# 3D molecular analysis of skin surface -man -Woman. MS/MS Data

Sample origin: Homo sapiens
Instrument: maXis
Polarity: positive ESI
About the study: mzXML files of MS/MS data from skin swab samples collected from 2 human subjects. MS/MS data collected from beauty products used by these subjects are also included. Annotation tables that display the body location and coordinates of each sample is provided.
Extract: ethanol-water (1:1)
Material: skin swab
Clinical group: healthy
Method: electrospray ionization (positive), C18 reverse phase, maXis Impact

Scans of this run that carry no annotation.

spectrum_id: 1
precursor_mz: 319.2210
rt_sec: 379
mzs: [120.0760,129.0761,189.0429,229.0794,261.0266,279.2119,300.3127,301.2065,304.1569,304.8133,317.1678,317.2016,319.2240]
intensities: [13,15,16,6,16,19,9,17,16,8,12,17,100]

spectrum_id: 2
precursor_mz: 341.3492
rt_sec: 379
mzs: [105.0350,106.0308,163.0738,164.0844,239.2423,240.1945,240.2377,245.1460,262.9402,284.9717,296.2921,301.2170,312.2563,321.2501,323.2152,338.7080,339.1331,341.3510]
intensities: [30,28,26,34,33,26,28,28,21,26,39,28,25,38,23,23,26,100]

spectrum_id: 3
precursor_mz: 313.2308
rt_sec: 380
mzs: [149.0635,153.0311,156.1467,167.1067,185.0335,185.8493,186.1153,199.0427,201.2447,227.0775,231.9351,237.1167,252.1194,255.3119,269.1964,296.2188,302.9156,313.2325]
intensities: [19,7,8,10,9,8,8,8,9,8,9,9,9,7,7,9,7,100]

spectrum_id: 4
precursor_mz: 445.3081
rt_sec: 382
mzs: [193.0760,225.1620,244.9061,245.1366,253.1665,306.2014,306.2850,333.2030,334.0756,359.1242,384.9688,385.1212,387.1234,407.3092,429.2356,443.1779,443.2782,445.3108]
intensities: [13,14,14,10,11,17,16,13,12,15,12,16,17,11,11,10,15,100]

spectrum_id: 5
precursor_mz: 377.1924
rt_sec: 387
mzs: [138.0530,166.9939,190.0408,194.7755,203.0079,208.7538,232.0871,267.1662,288.1766,295.2473,297.2381,297.3268,298.2450,298.2783,310.3642,327.7258,337.1793,377.1941]
intensities: [7,5,8,6,6,6,7,7,7,6,100,7,32,6,6,7,7,6]

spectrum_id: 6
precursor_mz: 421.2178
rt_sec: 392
mzs: [119.0836,165.0931,200.9342,224.1269,245.1398,279.1987,288.0544,319.0707,322.3142,337.9722,340.6927,341.2637,342.2006,342.2677,343.2772,365.1389,367.2566,419.2494]
intensities: [11,9,10,10,10,10,13,8,13,13,11,100,11,29,13,12,11,10]

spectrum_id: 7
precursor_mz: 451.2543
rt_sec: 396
mzs: [179.1440,227.2004,243.1560,251.1505,269.1445,339.1589,343.1959,350.1815,388.1588,433.2124,434.2902,440.7670,441.2823,448.7391,448.7780,449.2283,449.2846,451.2603]
intensities: [5,11,7,6,5,9,6,6,5,5,6,5,7,5,5,5,5,100]

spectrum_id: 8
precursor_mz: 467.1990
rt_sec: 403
mzs: [80.9466,111.0403,177.1145,198.9700,203.1014,227.1998,228.2108,269.9810,292.9806,311.1008,355.0692,385.2987,425.4263,442.1998,444.1761,446.3895,451.3654,465.2918]
intensities: [55,44,51,46,55,80,52,49,60,44,100,45,48,63,57,46,57,55]

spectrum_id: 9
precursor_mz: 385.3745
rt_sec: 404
mzs: [95.0892,155.1881,170.2007,223.0584,243.0470,247.2384,298.2674,302.0536,324.0603,324.1749,324.3246,325.3277,326.3549,332.1684,380.7357,383.2023,383.2584,385.3781]
intensities: [3,4,4,3,4,4,4,4,4,4,75,24,3,3,4,16,3,100]

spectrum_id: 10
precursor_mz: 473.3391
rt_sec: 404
mzs: [141.1687,149.1364,189.1661,223.8618,238.1415,309.1900,315.1930,317.2033,334.2175,371.1613,374.8091,389.2413,404.2861,409.1551,457.3297,467.2321,471.2525,473.3412]
intensities: [14,12,12,14,11,13,14,12,13,12,13,11,11,15,12,13,14,100]

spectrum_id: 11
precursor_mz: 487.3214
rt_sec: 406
mzs: [187.1404,202.9566,222.9664,236.9973,255.9744,283.2609,311.2865,356.2898,365.1432,383.1609,405.9608,419.1773,420.1914,437.1785,468.2137,484.2668,485.2773,487.3235]
intensities: [21,21,29,23,24,23,22,22,37,32,31,37,28,41,24,24,29,100]

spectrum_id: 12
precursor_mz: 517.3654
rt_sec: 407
mzs: [95.0815,107.0839,147.0679,218.0777,219.2137,232.1322,235.0982,245.1366,291.0246,351.2360,352.6922,371.1460,376.8388,465.3454,479.2124,497.3367,504.3381,517.3696]
intensities: [17,19,17,19,27,18,19,30,21,18,19,18,21,21,18,18,19,100]

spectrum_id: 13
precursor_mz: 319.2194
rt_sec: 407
mzs: [216.7571,242.9137,261.1747,271.9760,277.1638,302.2094,305.9891,317.1077,317.2069]
intensities: [24,35,50,55,41,55,41,36,100]

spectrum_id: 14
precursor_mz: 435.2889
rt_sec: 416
mzs: [133.0856,177.1125,210.1151,254.1417,276.1566,298.1633,312.2964,313.3047,320.1825,351.2003,351.6991,402.2654,410.2392,432.3885,432.7567,433.3101,433.3737,435.2927]
intensities: [18,18,14,15,19,20,31,26,16,48,21,16,16,59,17,16,20,100]

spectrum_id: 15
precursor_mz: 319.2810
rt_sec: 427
mzs: [101.0329,133.0806,137.0583,146.0919,151.0965,170.2007,200.9313,242.9012,245.0712,245.1616,246.2285,262.0019,304.1083,317.1749]
intensities: [20,39,35,24,100,18,31,26,33,14,28,17,16,28]

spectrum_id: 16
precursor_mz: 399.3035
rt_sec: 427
mzs: [109.0940,155.9726,186.8899,186.9797,189.9169,193.0567,246.1505,269.9218,281.2561,311.2924,312.2959,316.7426,335.2844,358.2647,387.9229,393.1503,397.1780,399.3070]
intensities: [5,5,6,5,5,6,6,5,8,35,8,5,7,5,5,5,5,100]

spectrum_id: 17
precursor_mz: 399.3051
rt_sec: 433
mzs: [129.0106,139.0039,157.0151,213.0713,213.1852,213.2114,217.0370,255.2327,259.1536,273.0943,287.1439,311.2914,312.2923,333.2286,378.2195,380.1651,382.3064,399.3072]
intensities: [8,3,4,4,3,4,4,4,5,9,4,4,4,4,5,4,4,100]

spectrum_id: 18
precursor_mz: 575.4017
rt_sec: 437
mzs: [126.1465,221.0653,239.1438,267.1754,298.1642,337.1092,360.3259,365.1350,511.2584,530.6328,533.6216,537.4077,557.2761,572.3844,573.3133,573.3627,573.5325,575.4095]
intensities: [7,9,7,8,8,8,8,7,10,8,11,8,8,9,7,23,8,100]

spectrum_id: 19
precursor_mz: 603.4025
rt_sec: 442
mzs: [105.0371,147.1210,163.0699,262.1180,397.3250,399.2236,415.1394,417.2574,542.3015,565.3541,568.7476,579.2526,585.3956,601.2205,601.2925,601.3511,601.3933,603.4072]
intensities: [10,10,14,9,9,10,9,8,9,12,8,9,11,9,9,14,13,100]

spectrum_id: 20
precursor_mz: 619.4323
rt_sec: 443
mzs: [262.9791,263.1276,269.7028,273.1768,274.1863,311.3040,367.2538,389.2335,419.3839,469.5583,479.2995,580.3405,601.4292,614.5128,615.9049,617.2047,617.4270,617.6201]
intensities: [55,46,43,100,75,49,97,58,48,50,58,46,53,47,45,60,54,46]

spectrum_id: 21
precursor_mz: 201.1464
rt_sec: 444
mzs: [76.9013,109.0983,127.1095,136.0072,138.0669,145.1322,201.1497]
intensities: [23,16,58,25,10,23,100]

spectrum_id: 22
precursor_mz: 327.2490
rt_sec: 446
mzs: [83.0188,211.1988,215.2035,233.2278,243.1739,261.2708,269.7383,273.2737,274.2583,282.2329,285.2839,287.2775,287.9965,293.2899,303.2963,325.2079,325.6813,327.2514]
intensities: [48,56,58,61,68,38,24,66,41,56,59,65,55,45,63,58,20,100]

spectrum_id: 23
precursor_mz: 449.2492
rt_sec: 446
mzs: [140.8848,141.9831,222.1315,262.8075,307.2361,322.3672,330.9791,353.0991,354.1808,364.0854,368.9552,368.9820,369.2960,370.2997,371.3102,415.3251,447.2960,449.2498]
intensities: [4,6,4,7,5,5,5,4,5,5,5,5,100,14,4,5,8,25]

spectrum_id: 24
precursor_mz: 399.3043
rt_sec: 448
mzs: [157.0807,179.8050,211.1963,224.0733,240.0959,271.7496,311.3251,330.9109,343.8041,353.2307,357.0340,372.8812,373.2464,381.3374,381.3924,389.6616,397.3112,399.3071]
intensities: [12,7,8,11,11,7,8,8,8,8,9,11,8,8,10,8,13,100]

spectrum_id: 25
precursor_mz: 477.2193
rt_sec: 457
mzs: [147.1160,153.0974,279.0625,307.2086,350.2627,351.2542,352.2098,354.2586,354.2801,355.2007,365.1272,415.4838,462.1432,474.3201,474.8261,475.2910,475.3470,477.2245]
intensities: [3,3,6,3,3,3,3,3,3,3,3,3,3,6,3,3,3,100]

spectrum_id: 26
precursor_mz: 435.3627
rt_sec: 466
mzs: [106.8561,133.0852,141.1684,150.8497,177.1128,221.1300,222.1433,226.8671,233.2246,239.1466,240.1533,286.2782,329.2959,367.2062,391.3461,414.1739,417.7867,435.3638]
intensities: [10,52,14,14,17,15,16,10,13,60,20,10,19,11,20,12,12,100]

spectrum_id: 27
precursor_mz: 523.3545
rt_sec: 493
mzs: [133.0636,133.0889,177.1089,245.1397,254.2412,284.1625,290.7122,339.2986,424.3261,452.3039,472.8503,486.5863,509.9720,519.9901,521.3510,521.3580,521.3735,523.3591]
intensities: [9,8,12,11,9,8,9,8,8,8,10,8,9,14,9,13,11,100]

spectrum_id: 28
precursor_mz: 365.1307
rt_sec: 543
mzs: [138.9268,158.9677,226.9498,227.9578,323.0302,336.6609,342.7615,363.2104,363.2522,365.1361]
intensities: [7,8,21,3,6,4,6,7,11,100]

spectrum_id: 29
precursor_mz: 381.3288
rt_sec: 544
mzs: [223.0204,243.0291,243.1129,262.1895,263.0475,272.3379,281.2151,285.1439,317.3141,356.0127,358.4202,369.3546,376.7509,376.9016,377.8760,379.2159,379.7315]
intensities: [73,85,51,63,71,61,63,93,32,83,51,98,71,34,46,100,56]

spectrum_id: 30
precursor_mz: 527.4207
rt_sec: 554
mzs: [158.9650,226.9508,236.9547,301.2763,315.0664,320.8513,375.1953,429.1293,443.3419,482.4297,485.4289,493.3058,496.3430,524.4304,525.4196,525.4838,525.8306,527.4235]
intensities: [15,14,11,10,13,13,13,15,11,10,11,12,12,15,13,10,13,100]

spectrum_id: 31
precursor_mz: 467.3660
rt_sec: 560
mzs: [74.9846,143.0932,158.0176,159.1204,161.1302,335.1935,338.8437,349.3474,363.9533,370.4140,371.1499,384.8285,411.3863,433.9413,453.8633,465.2253,465.3541,467.3723]
intensities: [6,7,7,9,7,6,6,7,7,8,9,6,9,6,8,6,7,100]

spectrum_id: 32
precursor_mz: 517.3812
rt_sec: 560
mzs: [211.1240,226.9590,233.1121,234.1197,242.9261,265.9342,268.9614,298.2194,310.8372,389.2061,431.9204,456.2579,463.4626,491.2119,493.2786,514.3867,515.3438,517.3833]
intensities: [24,15,33,13,12,12,12,16,16,16,18,17,13,13,17,14,16,100]

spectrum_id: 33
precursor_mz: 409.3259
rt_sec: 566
mzs: [132.9546,241.1960,293.1718,403.4186,407.2213,407.3522,409.3262]
intensities: [8,22,13,11,25,14,100]

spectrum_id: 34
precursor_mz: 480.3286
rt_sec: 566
mzs: [251.1227,279.1530,284.3413,435.2403,442.3111,460.0581,469.3471,471.8514,477.3364,477.3788,477.8453,478.3414,480.3286]
intensities: [9,26,42,26,12,48,20,21,20,31,36,30,100]

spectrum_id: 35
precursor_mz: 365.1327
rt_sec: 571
mzs: [158.9609,226.9449,235.1743,242.9320,252.8718,291.1733,316.1753,321.8418,341.2098,357.2246,358.1205,360.4406,362.7569,363.2385,365.1275]
intensities: [26,24,5,5,5,5,5,3,3,1,6,2,7,9,100]

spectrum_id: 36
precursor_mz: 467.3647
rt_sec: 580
mzs: [122.1087,133.0822,226.9489,263.1311,270.9695,365.9156,413.8836,429.3723,436.2335,465.3660]
intensities: [12,90,57,78,100,92,88,57,88,94]

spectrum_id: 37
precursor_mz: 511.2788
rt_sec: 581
mzs: [106.1294,119.0838,142.9375,160.9486,226.9487,271.3302,277.8074,306.8955,310.8482,334.4110,366.2814,376.8858,377.2220,469.3176,508.5821,509.4114,509.5753,511.2805]
intensities: [19,23,100,63,29,24,29,20,27,17,22,27,24,23,28,19,42,25]

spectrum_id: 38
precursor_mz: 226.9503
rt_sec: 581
mzs: [75.9738,158.9637,159.1784,201.1434,202.0052,202.9682,225.1082]
intensities: [5,100,10,31,23,25,20]

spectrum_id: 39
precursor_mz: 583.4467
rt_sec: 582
mzs: [107.9645,164.9226,311.2916,313.2154,333.2121,423.3204,447.9138,569.6099,580.3738,580.4417,580.7297,580.7942,580.8661,581.0547,581.4011,581.6531,581.9055,583.4545]
intensities: [14,13,13,15,16,12,14,17,16,13,19,13,18,18,43,16,37,100]

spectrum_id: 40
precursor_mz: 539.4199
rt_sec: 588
mzs: [155.9873,257.2520,362.9205,381.2906,424.3051,466.6852,469.3261,506.8748,521.5109,529.0880,535.8992,535.9729,536.3578,536.8672,537.3632,537.6144,537.8618,539.4236]
intensities: [13,9,10,10,12,10,14,12,9,10,10,10,13,12,32,13,16,100]

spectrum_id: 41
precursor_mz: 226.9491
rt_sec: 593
mzs: [90.9794,121.0904,145.1411,145.8926,158.9639,159.9654,172.9954,182.8957,197.1158,225.1147]
intensities: [5,12,6,11,100,10,15,13,13,16]

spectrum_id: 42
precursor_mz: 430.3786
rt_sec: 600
mzs: [158.9653,176.9374,210.0531,226.9513,226.9943,291.9601,294.9345,300.9142,311.2831,311.2936,315.9012,362.9313,362.9679,382.0353,382.8332,386.2836,427.3672,430.3833]
intensities: [34,37,50,74,34,31,41,36,33,25,31,100,39,27,27,34,50,58]

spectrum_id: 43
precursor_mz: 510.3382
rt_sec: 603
mzs: [215.1313,235.8990,243.2307,288.9272,289.8143,320.1851,373.2126,396.7468,427.9387,476.7200,499.3469,499.8406,502.3253,503.4768,507.3563,507.8465,508.3655,510.3429]
intensities: [23,24,28,21,22,28,19,20,18,21,49,23,25,18,20,23,28,100]

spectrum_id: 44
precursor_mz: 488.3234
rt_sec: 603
mzs: [275.1006,347.2798,351.1984,362.2133,437.2321,456.8925,459.2653,465.2820,473.2801,475.9424,477.8350,478.3598,485.2932,485.8525,485.9731,486.3198,486.4954,488.3297]
intensities: [19,19,13,27,17,21,20,18,13,24,18,26,26,25,25,50,13,100]

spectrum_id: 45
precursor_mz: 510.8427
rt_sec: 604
mzs: [109.8753,175.0284,199.1641,309.1909,339.8529,384.7319,409.7806,476.5422,485.3068,493.4789,499.8485,500.8368,507.6526,507.8556,508.1954,508.2672,508.3570,509.3199]
intensities: [49,43,50,33,30,39,39,48,53,30,39,52,51,36,72,44,45,100]

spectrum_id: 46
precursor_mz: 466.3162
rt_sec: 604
mzs: [173.0878,180.1767,221.1311,242.1828,247.1672,347.8247,354.8720,356.9448,429.3772,432.0457,444.2230,463.2881,463.3438,463.7938,463.8384,464.2384,464.2997,466.3172]
intensities: [23,17,27,36,12,28,36,20,20,27,29,29,14,20,29,15,15,100]
